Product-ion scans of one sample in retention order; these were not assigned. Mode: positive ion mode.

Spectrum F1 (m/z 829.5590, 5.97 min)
211.147 ... 23, 357.282 ... 89, 415.283 ... 120, 416.285 ... 25, 433.293 ... 37,
435.251 ... 30, 437.194 ... 233, 437.264 ... 999, 438.197 ... 54, 438.267 ... 427,
439.281 ... 40, 455.277 ... 62, 549.313 ... 20, 600.385 ... 19, 636.896 ... 21,
656.363 ... 20, 755.509 ... 21, 757.507 ... 60, 758.522 ... 34, 775.529 ... 24,
825.541 ... 27, 826.529 ... 19

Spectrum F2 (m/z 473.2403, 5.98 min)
80.949 ... 283, 83.061 ... 86, 90.974 ... 74, 181.003 ... 88, 236.952 ... 92,
248.939 ... 80, 331.163 ... 96, 395.219 ... 72, 403.222 ... 74, 413.236 ... 197,
415.281 ... 999, 416.278 ... 145, 419.237 ... 78, 431.251 ... 492, 431.746 ... 90,
433.289 ... 74, 437.261 ... 490, 438.268 ... 245, 449.255 ... 424, 450.258 ... 74,
467.278 ... 74, 469.271 ... 84

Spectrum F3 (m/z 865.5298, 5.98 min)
80.949 ... 86, 82.946 ... 101, 213.010 ... 47, 227.100 ... 56, 415.278 ... 122,
437.266 ... 291, 438.222 ... 63, 438.267 ... 126, 468.995 ... 60, 471.269 ... 49,
473.239 ... 999, 474.245 ... 213, 474.295 ... 72, 475.238 ... 431, 476.226 ... 108,
592.855 ... 55, 667.146 ... 53, 717.833 ... 63, 820.439 ... 69, 821.248 ... 54,
824.540 ... 53, 827.726 ... 83

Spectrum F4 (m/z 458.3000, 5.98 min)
81.072 ... 55, 194.125 ... 18, 215.164 ... 20, 217.197 ... 22, 241.116 ... 26,
267.105 ... 25, 291.142 ... 25, 357.277 ... 136, 394.257 ... 23, 415.198 ... 18,
415.280 ... 999, 416.285 ... 318, 417.253 ... 19, 421.157 ... 22, 431.259 ... 23,
432.245 ... 67, 433.293 ... 198, 434.288 ... 25, 434.928 ... 18, 437.285 ... 18,
449.260 ... 110, 450.259 ... 48

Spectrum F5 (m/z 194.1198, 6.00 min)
86.990 ... 56, 107.050 ... 554, 113.939 ... 85, 130.076 ... 54, 133.062 ... 70,
134.980 ... 108, 135.044 ... 999, 140.952 ... 80, 156.977 ... 73, 157.990 ... 73,
178.987 ... 61

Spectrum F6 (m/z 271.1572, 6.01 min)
94.073 ... 525, 102.128 ... 999, 113.008 ... 538, 163.029 ... 500, 170.021 ... 627,
176.052 ... 615, 181.101 ... 500, 183.115 ... 551, 186.198 ... 615, 186.224 ... 640,
193.048 ... 320, 209.183 ... 525, 211.042 ... 423, 217.091 ... 589, 229.115 ... 448,
254.242 ... 589, 269.141 ... 551, 269.228 ... 269

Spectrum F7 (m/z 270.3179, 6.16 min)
83.047 ... 69, 85.100 ... 101, 102.125 ... 52, 118.945 ... 73, 139.092 ... 71,
167.087 ... 84, 185.057 ... 61, 186.222 ... 408, 187.220 ... 45, 191.116 ... 45,
193.154 ... 75, 210.103 ... 69, 211.040 ... 73, 212.096 ... 37, 219.063 ... 73,
235.182 ... 67, 242.921 ... 65, 268.246 ... 76, 270.317 ... 999

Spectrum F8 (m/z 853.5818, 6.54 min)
158.966 ... 243, 174.950 ... 119, 200.949 ... 154, 245.159 ... 104, 287.166 ... 102,
294.866 ... 97, 318.863 ... 92, 320.863 ... 97, 352.907 ... 124, 377.243 ... 89,
378.918 ... 337, 437.228 ... 129, 460.853 ... 94, 479.842 ... 89, 513.185 ... 119,
578.909 ... 121, 582.843 ... 87, 602.849 ... 94, 681.353 ... 89, 787.031 ... 124,
840.369 ... 97, 853.585 ... 999

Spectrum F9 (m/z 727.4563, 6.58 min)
128.955 ... 95, 132.987 ... 87, 158.964 ... 198, 166.975 ... 95, 200.952 ... 97,
217.040 ... 92, 232.906 ... 137, 252.882 ... 90, 271.149 ... 113, 295.132 ... 105,
338.885 ... 127, 352.933 ... 119, 367.233 ... 119, 388.845 ... 95, 391.222 ... 140,
437.200 ... 116, 454.268 ... 95, 458.815 ... 111, 477.209 ... 140, 498.894 ... 137,
724.493 ... 134, 727.463 ... 999

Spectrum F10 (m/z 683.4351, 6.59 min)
190.049 ... 34, 195.012 ... 32, 200.950 ... 29, 226.953 ... 61, 241.111 ... 50,
251.125 ... 35, 285.008 ... 43, 310.928 ... 33, 318.895 ... 29, 320.863 ... 30,
345.238 ... 67, 359.219 ... 31, 395.247 ... 31, 403.870 ... 31, 566.962 ... 35,
569.294 ... 32, 597.355 ... 32, 612.180 ... 32, 639.385 ... 47, 668.480 ... 35,
680.447 ... 40, 683.435 ... 999

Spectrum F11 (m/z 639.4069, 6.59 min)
123.041 ... 77, 137.082 ... 64, 161.019 ... 50, 175.029 ... 75, 186.086 ... 66,
195.102 ... 80, 199.102 ... 67, 229.975 ... 60, 254.914 ... 63, 266.941 ... 61,
303.833 ... 50, 305.886 ... 46, 315.179 ... 75, 328.358 ... 54, 368.996 ... 49,
437.181 ... 55, 510.883 ... 46, 555.323 ... 60, 578.729 ... 47, 637.317 ... 55,
637.496 ... 46, 639.407 ... 999

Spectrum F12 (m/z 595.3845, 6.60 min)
84.065 ... 105, 90.976 ... 38, 127.035 ... 65, 164.934 ... 50, 184.891 ... 44,
200.954 ... 115, 212.113 ... 54, 216.942 ... 76, 252.876 ... 62, 253.876 ... 52,
256.991 ... 64, 258.905 ... 48, 311.293 ... 57, 320.860 ... 51, 346.797 ... 64,
350.381 ... 47, 354.832 ... 68, 493.027 ... 44, 562.370 ... 59, 592.411 ... 45,
592.578 ... 55, 595.385 ... 999

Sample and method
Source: Gardnerella vaginalis
Mass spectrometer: maXis
Study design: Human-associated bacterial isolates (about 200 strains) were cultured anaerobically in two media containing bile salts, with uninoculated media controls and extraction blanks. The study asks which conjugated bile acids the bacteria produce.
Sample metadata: material: bacterial culture; extract: methanol; time: 72 h anaerobic incubation; strain: Gardnerella vaginalis JCP7659; method: polar C18 reverse phase, positive ESI, maXis Q-ToF; medium: reinforced clostridial medium with bile salts
Study: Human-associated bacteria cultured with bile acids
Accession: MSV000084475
